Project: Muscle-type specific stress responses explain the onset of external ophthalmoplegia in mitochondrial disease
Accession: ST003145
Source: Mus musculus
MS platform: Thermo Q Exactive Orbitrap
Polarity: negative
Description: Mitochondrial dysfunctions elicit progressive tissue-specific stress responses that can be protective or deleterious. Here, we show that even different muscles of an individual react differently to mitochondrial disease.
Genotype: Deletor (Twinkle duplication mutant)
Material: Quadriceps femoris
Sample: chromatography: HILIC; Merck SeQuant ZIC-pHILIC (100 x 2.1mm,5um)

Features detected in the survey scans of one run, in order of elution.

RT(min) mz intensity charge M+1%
0.19 59.014 2.9e6 - -
0.21 87.045 3.6e5 - -
0.35 135.066 3.9e5 - -
0.35 121.041 3.1e5 - -
0.39 122.968 4.6e6 - -
0.41 56.996 4.5e6 - -
0.41 60.981 3.2e6 - -
0.41 75.009 3.1e5 - -
0.45 61.006 8.2e6 - -
0.45 60.987 1.1e6 - -
0.49 91.029 2.1e5 - -
0.53 61.006 8.0e6 - -
0.53 61.007 3.4e6 - -
0.57 56.996 4.7e6 - -
0.65 60.996 1.9e6 - -
0.69 60.995 8.1e6 - -
0.71 61.006 7.0e6 - -
0.77 144.976 2.3e6 - -
0.80 122.968 5.3e6 - -
0.80 60.998 2.2e6 - -
0.82 116.072 4.2e5 - -
0.84 85.030 4.0e5 - -
0.88 60.999 7.3e5 - -
0.90 60.998 1.6e6 - -
0.90 188.944 3.7e5 - -
0.92 135.971 2.7e5 - -
0.94 56.996 4.8e6 - -
0.94 268.924 2.3e5 - -
1.02 60.010 5.6e5 - -
1.08 122.968 5.5e6 - -
1.08 56.996 4.4e6 - -
1.08 60.022 4.2e5 - -
1.08 256.236 3.8e5 - -
1.08 188.935 3.1e5 - -
1.10 60.990 3.4e6 - -
1.12 59.025 4.6e5 - -
1.16 60.980 8.1e6 - -
1.18 190.944 2.7e5 - -
1.24 60.988 1.8e6 - -
1.24 462.868 2.7e5 - -
1.26 122.968 6.3e6 - -
1.26 60.980 4.1e6 - -
1.26 189.943 4.0e5 - -
1.26 169.098 2.5e5 - -
1.28 61.006 4.5e6 - -
1.32 61.031 5.4e5 - -
1.32 87.046 2.4e5 - -
1.34 440.887 5.5e5 - -
1.34 268.924 4.3e5 - -
1.34 75.009 3.6e5 - -
1.36 59.014 3.0e6 - -
1.38 121.041 4.2e5 - -
1.40 256.237 3.0e5 - -
1.42 367.883 5.7e5 - -
1.42 91.668 1.9e5 - -
1.44 60.981 5.8e6 - -
1.44 56.996 5.4e6 - -
1.44 60.022 4.5e5 - -
1.44 143.108 3.2e5 - -
1.49 60.987 1.4e6 - -
1.51 61.005 3.1e6 - -
1.51 440.861 8.8e5 - -
1.51 389.878 2.7e5 - -
1.53 60.007 5.6e5 - -
1.57 60.981 8.3e6 - -
1.57 61.006 7.0e6 - -
1.57 56.996 5.2e6 - -
1.57 546.824 2.8e5 - -
1.59 122.968 5.6e6 - -
1.59 506.832 7.5e5 - -
1.59 484.850 5.1e5 - -
1.59 121.030 3.6e5 - -
1.61 367.882 5.9e5 - -
1.61 135.066 2.6e5 - -
1.65 60.980 8.1e6 - -
1.67 462.868 3.2e5 - -
1.71 612.799 5.3e5 - -
1.71 91.023 4.9e5 - -
1.73 347.886 1.2e6 - -
1.77 122.968 5.6e6 - -
1.79 59.014 3.0e6 - -
1.81 339.200 9.9e5 - -
1.81 135.971 5.0e5 - -
1.81 229.936 3.7e5 - -
1.83 325.185 2.1e6 - -
1.83 250.940 5.7e5 - -
1.85 311.169 2.0e6 - -
1.85 325.275 7.6e5 - -
1.87 265.148 1.7e6 - -
1.87 398.328 4.8e5 - -
1.89 336.328 3.3e6 1 23
1.89 281.249 3.0e6 1 21
1.89 357.302 2.1e6 1 35
1.89 511.473 2.0e6 - -
1.89 418.318 1.2e6 - -
1.89 512.477 1.1e6 - -
1.89 401.291 1.0e6 - -
1.89 63.810 1.0e6 - -
1.89 279.233 9.7e5 - -
1.89 253.218 9.4e5 - -
